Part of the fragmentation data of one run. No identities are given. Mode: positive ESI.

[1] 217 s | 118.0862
strong (above 40% of base peak): 118.0866 | medium (10-40%): 100.0255

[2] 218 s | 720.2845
strong (above 40% of base peak): 132.0554, 181.0488, 182.0517, 207.0990, 220.0931, 240.0806, 277.0807, 297.1878, 301.1040, 304.1161, 332.1487, 342.9630, 343.0957, 379.2158, 380.2113, 421.1645, 443.0350, 463.2144

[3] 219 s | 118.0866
strong (above 40% of base peak): 118.0870 | medium (10-40%): 101.0201

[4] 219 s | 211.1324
strong (above 40% of base peak): 87.0460, 121.0967, 149.0520, 150.0658, 152.1380, 159.0786, 175.0944, 193.1608, 194.9497, 195.1198, 199.0204 | medium (10-40%): 99.0438, 135.0881, 168.0396 | weak (below 10%): 141.8220

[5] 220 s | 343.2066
strong (above 40% of base peak): 97.0615, 105.0328, 117.0576, 127.9440, 139.9909, 143.1081, 163.0755, 175.0746, 201.1265, 205.1213, 209.1180, 215.0906, 227.1173, 249.1591, 277.0908, 291.1531, 309.2100, 328.1828

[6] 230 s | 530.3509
strong (above 40% of base peak): 530.3511 | medium (10-40%): 87.0441, 88.0374, 103.0805, 125.0374, 129.0910, 147.1191, 150.0998, 167.1028, 291.8318, 327.2182, 415.1806, 425.2540, 483.1307, 497.3650, 513.3295, 514.3411, 528.2568

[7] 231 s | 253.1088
strong (above 40% of base peak): 153.0211, 167.1388, 170.0465, 184.1615, 253.1093 | medium (10-40%): 85.0636, 98.1003, 101.1180, 153.0392, 155.0183, 168.9207, 170.1290, 172.0454, 177.0212, 177.0972, 185.1585, 195.0441, 195.0996

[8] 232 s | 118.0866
strong (above 40% of base peak): 118.0867 | medium (10-40%): 112.8947

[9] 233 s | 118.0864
strong (above 40% of base peak): 118.0867 | medium (10-40%): 117.8914 | weak (below 10%): 118.1743, 118.2521

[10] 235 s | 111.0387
strong (above 40% of base peak): 87.0015, 93.0382, 111.0385 | medium (10-40%): 109.0167

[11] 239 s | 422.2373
strong (above 40% of base peak): 83.0243, 137.0592, 155.1070, 157.0865, 157.1040, 199.0962, 213.1113, 227.1263, 231.1224, 275.2111, 309.1288, 369.1910, 384.1600, 387.1977, 395.2302, 400.0704, 413.6754, 416.1414

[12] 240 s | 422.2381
strong (above 40% of base peak): 101.0661, 113.0955, 134.1056, 143.0690, 169.0875, 193.1249, 199.0980, 200.0988, 207.0934, 213.1122, 231.1163, 289.8216, 306.1615, 385.2141, 386.2165, 387.2059, 387.2475, 420.1617

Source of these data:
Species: Homo sapiens
Instrument: maXis
Study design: Skin swabs from healthy volunteers were collected weekly over 9 weeks while beauty product use was stopped, then a set of common products was applied, then normal routines resumed. The study asks how personal care products change skin chemistry and how long their ingredients persist.
Time: week 9
Method: C18 positive ESI, maXis Q-TOF
Treatment: personal products resumed
Clinical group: healthy
Material: skin swab, Face
Study: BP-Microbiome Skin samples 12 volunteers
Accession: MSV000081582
